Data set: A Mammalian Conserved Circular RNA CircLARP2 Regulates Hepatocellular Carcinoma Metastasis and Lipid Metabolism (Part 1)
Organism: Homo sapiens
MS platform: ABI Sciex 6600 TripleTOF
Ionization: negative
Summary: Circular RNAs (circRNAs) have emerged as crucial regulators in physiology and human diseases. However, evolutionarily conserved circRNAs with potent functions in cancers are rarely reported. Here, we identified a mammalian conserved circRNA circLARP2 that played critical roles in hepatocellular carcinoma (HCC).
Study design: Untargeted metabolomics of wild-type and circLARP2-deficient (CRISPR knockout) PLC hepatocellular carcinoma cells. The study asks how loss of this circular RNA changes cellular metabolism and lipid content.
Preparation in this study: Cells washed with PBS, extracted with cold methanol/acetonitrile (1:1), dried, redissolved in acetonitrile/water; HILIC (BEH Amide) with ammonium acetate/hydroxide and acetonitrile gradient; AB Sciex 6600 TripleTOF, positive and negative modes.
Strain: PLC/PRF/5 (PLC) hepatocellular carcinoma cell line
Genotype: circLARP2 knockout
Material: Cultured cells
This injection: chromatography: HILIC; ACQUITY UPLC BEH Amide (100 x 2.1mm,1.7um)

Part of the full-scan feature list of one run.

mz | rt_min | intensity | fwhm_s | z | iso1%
467.089 | 7.26 | 3.0e3 | 4 | - | -
321.002 | 7.26 | 2.8e3 | 7 | - | -
547.025 | 7.26 | 2.5e3 | 4 | - | -
404.054 | 7.26 | 2.2e3 | 6 | - | -
511.007 | 7.26 | 2.1e3 | 4 | - | -
394.005 | 7.26 | 1.7e3 | 2 | - | -
730.174 | 7.27 | 6.9e3 | 3 | 1 | 28
562.036 | 7.27 | 5.9e3 | 6 | - | -
642.159 | 7.27 | 3.2e3 | 3 | - | -
675.109 | 7.27 | 2.2e3 | 3 | - | -
216.909 | 7.27 | 2.0e3 | 3 | - | -
346.059 | 7.27 | 1.7e3 | 5 | - | -
675.981 | 7.27 | 1.6e3 | 3 | - | -
681.981 | 7.27 | 1.3e3 | 4 | - | -
174.938 | 7.28 | 8.9e3 | 4 | - | -
444.091 | 7.28 | 7.9e3 | 5 | - | -
638.027 | 7.28 | 7.9e3 | 3 | 1 | 20
98.956 | 7.28 | 7.2e3 | 3 | - | -
400.961 | 7.28 | 4.8e3 | 3 | - | -
1103.103 | 7.28 | 3.3e3 | 3 | - | -
192.981 | 7.28 | 2.7e3 | 3 | - | -
345.008 | 7.28 | 2.6e3 | 3 | - | -
1081.122 | 7.28 | 2.2e3 | 3 | 1 | 44
782.057 | 7.28 | 2.1e3 | 3 | - | -
156.926 | 7.28 | 1.9e3 | 3 | - | -
618.067 | 7.28 | 1.7e3 | 3 | - | -
97.959 | 7.28 | 1.5e3 | 3 | - | -
636.076 | 7.28 | 1.3e3 | 3 | - | -
388.064 | 7.28 | 1.2e3 | 6 | - | -
328.982 | 7.28 | 1.2e3 | 3 | - | -
176.932 | 7.28 | 1.2e3 | 3 | - | -
421.000 | 7.29 | 5.1e3 | 4 | - | -
426.023 | 7.29 | 3.3e3 | 4 | - | -
229.012 | 7.30 | 5.2e3 | 6 | - | -
500.013 | 7.31 | 7.1e3 | 4 | - | -
649.083 | 7.31 | 1.3e3 | 3 | - | -
924.367 | 7.32 | 1.3e3 | 3 | - | -
788.991 | 7.34 | 9.1e3 | 4 | - | -
708.021 | 7.34 | 3.2e3 | 5 | - | -
111.022 | 7.34 | 2.6e3 | 4 | - | -
886.958 | 7.34 | 2.0e3 | 3 | - | -
579.982 | 7.34 | 2.0e3 | 5 | - | -
605.168 | 7.35 | 9.0e3 | 5 | - | -
323.028 | 7.35 | 8.7e3 | 6 | - | -
282.035 | 7.35 | 6.0e3 | 5 | - | -
644.037 | 7.35 | 5.5e3 | 5 | - | -
610.214 | 7.35 | 5.3e3 | 4 | - | -
484.958 | 7.35 | 3.4e3 | 5 | - | -
930.925 | 7.35 | 2.7e3 | 4 | - | -
962.128 | 7.35 | 2.0e3 | 3 | - | -
611.104 | 7.35 | 1.6e3 | 4 | - | -
613.056 | 7.35 | 1.2e3 | 4 | - | -
632.072 | 7.36 | 7.2e3 | 6 | 1 | 28
401.730 | 7.36 | 6.0e3 | 4 | - | -
845.978 | 7.36 | 4.6e3 | 4 | - | -
1012.090 | 7.36 | 3.3e3 | 3 | - | -
828.982 | 7.36 | 3.0e3 | 4 | - | -
1012.050 | 7.36 | 2.9e3 | 3 | - | -
607.272 | 7.36 | 2.1e3 | 5 | - | -
244.027 | 7.36 | 2.0e3 | 6 | - | -
812.162 | 7.37 | 1.6e3 | 5 | - | -
633.063 | 7.37 | 1.6e3 | 5 | - | -
611.202 | 7.37 | 1.6e3 | 6 | - | -
644.030 | 7.39 | 5.1e3 | 2 | - | -
705.998 | 7.40 | 3.4e3 | 6 | - | -
614.068 | 7.41 | 4.6e3 | 7 | - | -
481.562 | 7.41 | 3.1e3 | 4 | - | -
185.055 | 7.41 | 2.9e3 | 4 | - | -
963.121 | 7.42 | 5.8e3 | 6 | - | -
203.072 | 7.42 | 4.0e3 | 4 | - | -
663.057 | 7.42 | 2.6e3 | 4 | - | -
738.120 | 7.42 | 2.5e3 | 4 | - | -
428.027 | 7.43 | 8.5e3 | 4 | 1 | 13
622.066 | 7.43 | 5.1e3 | 11 | - | -
211.005 | 7.43 | 4.0e3 | 6 | - | -
487.104 | 7.43 | 3.4e3 | 4 | - | -
244.035 | 7.43 | 2.8e3 | 4 | - | -
259.022 | 7.44 | 8.8e3 | 7 | - | -
301.038 | 7.44 | 6.3e3 | 6 | - | -
261.039 | 7.44 | 3.3e3 | 4 | - | -
557.018 | 7.44 | 2.6e3 | 3 | - | -
302.994 | 7.44 | 2.0e3 | 5 | - | -
818.202 | 7.44 | 1.3e3 | 4 | - | -
562.036 | 7.44 | 1.3e3 | 7 | - | -
138.021 | 7.44 | 1.3e3 | 6 | - | -
247.039 | 7.45 | 8.3e3 | 9 | - | -
590.091 | 7.45 | 2.0e3 | 6 | - | -
549.141 | 7.45 | 1.9e3 | 5 | - | -
496.117 | 7.45 | 1.8e3 | 3 | - | -
342.958 | 7.45 | 1.5e3 | 5 | - | -
473.047 | 7.45 | 1.2e3 | 7 | - | -
260.087 | 7.45 | 1.1e3 | 6 | - | -
296.039 | 7.46 | 7.7e3 | 5 | 1 | 13
816.214 | 7.46 | 6.5e3 | 5 | - | -
718.295 | 7.46 | 5.5e3 | 3 | 1 | 23
469.104 | 7.46 | 5.1e3 | 5 | - | -
188.961 | 7.46 | 3.3e3 | 7 | - | -
282.946 | 7.46 | 2.7e3 | 7 | - | -
406.024 | 7.46 | 2.6e3 | 5 | - | -
115.002 | 7.46 | 2.4e3 | 8 | - | -
178.885 | 7.46 | 2.0e3 | 7 | - | -
157.123 | 7.46 | 1.9e3 | 7 | - | -
222.977 | 7.46 | 1.7e3 | 5 | - | -
337.033 | 7.46 | 1.5e3 | 6 | - | -
146.045 | 7.46 | 1.3e3 | 5 | - | -
169.061 | 7.46 | 1.3e3 | 6 | - | -
353.060 | 7.46 | 1.2e3 | 3 | - | -
480.039 | 7.46 | 1.1e3 | 6 | - | -
61.988 | 7.47 | 7.7e3 | 8 | - | -
191.022 | 7.47 | 5.3e3 | 6 | - | -
183.042 | 7.47 | 3.2e3 | 5 | - | -
145.060 | 7.47 | 2.9e3 | 4 | - | -
334.126 | 7.47 | 2.6e3 | 5 | - | -
518.070 | 7.47 | 2.3e3 | 5 | 1 | 44
244.031 | 7.47 | 2.2e3 | 6 | - | -
360.140 | 7.47 | 2.2e3 | 4 | - | -
204.032 | 7.47 | 1.9e3 | 7 | - | -
74.024 | 7.47 | 1.7e3 | 4 | - | -
395.130 | 7.47 | 1.4e3 | 3 | - | -
112.040 | 7.47 | 1.3e3 | 5 | - | -
298.031 | 7.47 | 1.1e3 | 4 | - | -
133.014 | 7.48 | 9.4e3 | 9 | - | -
425.079 | 7.48 | 8.9e3 | 6 | 1 | 20
191.019 | 7.48 | 4.9e3 | 7 | - | -
422.143 | 7.48 | 2.3e3 | 3 | - | -
698.124 | 7.48 | 1.8e3 | 5 | - | -
415.041 | 7.49 | 2.9e3 | 7 | - | -
526.127 | 7.50 | 8.1e3 | 4 | - | -
460.087 | 7.50 | 7.5e3 | 4 | 1 | 24
343.019 | 7.50 | 5.4e3 | 4 | - | -
635.123 | 7.50 | 5.4e3 | 4 | - | -
241.045 | 7.50 | 5.3e3 | 5 | 1 | 14
261.055 | 7.50 | 5.2e3 | 5 | - | -
581.184 | 7.50 | 5.1e3 | 3 | - | -
227.068 | 7.50 | 2.7e3 | 4 | - | -
183.076 | 7.50 | 2.1e3 | 4 | - | -
516.052 | 7.50 | 2.0e3 | 5 | - | -
693.122 | 7.50 | 1.4e3 | 6 | - | -
638.150 | 7.50 | 1.3e3 | 3 | - | -
271.056 | 7.50 | 1.2e3 | 4 | - | -
515.112 | 7.52 | 7.6e3 | 3 | - | -
168.991 | 7.52 | 5.2e3 | 5 | - | -
534.123 | 7.52 | 5.0e3 | 5 | - | -
662.105 | 7.52 | 4.6e3 | 5 | 1 | 31
569.150 | 7.52 | 3.9e3 | 4 | - | -
211.001 | 7.52 | 3.3e3 | 9 | - | -
287.035 | 7.52 | 3.0e3 | 5 | - | -
576.076 | 7.52 | 2.0e3 | 6 | 1 | 38
611.217 | 7.52 | 1.6e3 | 3 | - | -
138.983 | 7.52 | 1.6e3 | 4 | - | -
477.060 | 7.52 | 1.3e3 | 5 | - | -
341.006 | 7.53 | 3.4e3 | 4 | - | -
401.023 | 7.53 | 2.9e3 | 4 | - | -
273.035 | 7.53 | 2.2e3 | 9 | - | -
962.081 | 7.53 | 1.5e3 | 3 | - | -
553.043 | 7.53 | 1.4e3 | 3 | - | -
324.040 | 7.54 | 3.7e3 | 9 | - | -
469.550 | 7.55 | 7.0e3 | 4 | - | -
643.024 | 7.55 | 6.7e3 | 8 | 1 | 36
141.016 | 7.55 | 5.6e3 | 11 | - | -
768.122 | 7.55 | 2.9e3 | 4 | - | -
1175.060 | 7.55 | 2.6e3 | 7 | - | -
668.000 | 7.55 | 1.6e3 | 3 | - | -
807.999 | 7.56 | 9.1e3 | 2 | - | -
569.056 | 7.56 | 6.7e3 | 4 | - | -
969.062 | 7.56 | 6.2e3 | 3 | - | -
1153.103 | 7.56 | 4.6e3 | 3 | - | -
588.030 | 7.56 | 3.0e3 | 7 | - | -
666.985 | 7.56 | 2.0e3 | 7 | - | -
241.015 | 7.56 | 1.2e3 | 6 | - | -
645.012 | 7.57 | 8.1e3 | 4 | 1 | 25
798.057 | 7.57 | 3.9e3 | 6 | - | -
622.089 | 7.57 | 3.1e3 | 8 | - | -
522.041 | 7.57 | 2.9e3 | 6 | - | -
697.094 | 7.57 | 2.7e3 | 6 | - | -
484.955 | 7.57 | 2.0e3 | 6 | - | -
574.047 | 7.57 | 1.2e3 | 9 | - | -
541.047 | 7.57 | 1.2e3 | 4 | - | -
588.058 | 7.57 | 1.2e3 | 5 | - | -
562.934 | 7.58 | 9.2e3 | 4 | - | -
192.018 | 7.58 | 7.2e3 | 5 | - | -
384.987 | 7.58 | 4.4e3 | 7 | - | -
629.051 | 7.58 | 3.2e3 | 6 | - | -
569.103 | 7.58 | 3.1e3 | 5 | - | -
814.978 | 7.58 | 1.2e3 | 4 | - | -
275.126 | 7.59 | 5.8e3 | 5 | - | -
564.270 | 7.59 | 4.7e3 | 3 | - | -
467.089 | 7.59 | 3.4e3 | 8 | - | -
911.058 | 7.59 | 2.0e3 | 5 | - | -
666.999 | 7.59 | 1.6e3 | 6 | - | -
536.043 | 7.59 | 1.6e3 | 6 | - | -
557.091 | 7.59 | 1.6e3 | 5 | - | -
217.002 | 7.60 | 3.1e3 | 22 | - | -
511.083 | 7.60 | 1.6e3 | 5 | - | -
623.075 | 7.60 | 1.6e3 | 5 | - | -
568.132 | 7.60 | 1.2e3 | 10 | - | -
608.090 | 7.61 | 9.0e3 | 4 | - | -
622.059 | 7.61 | 5.1e3 | 4 | - | -
257.116 | 7.61 | 2.3e3 | 6 | - | -
564.030 | 7.61 | 2.2e3 | 5 | - | -
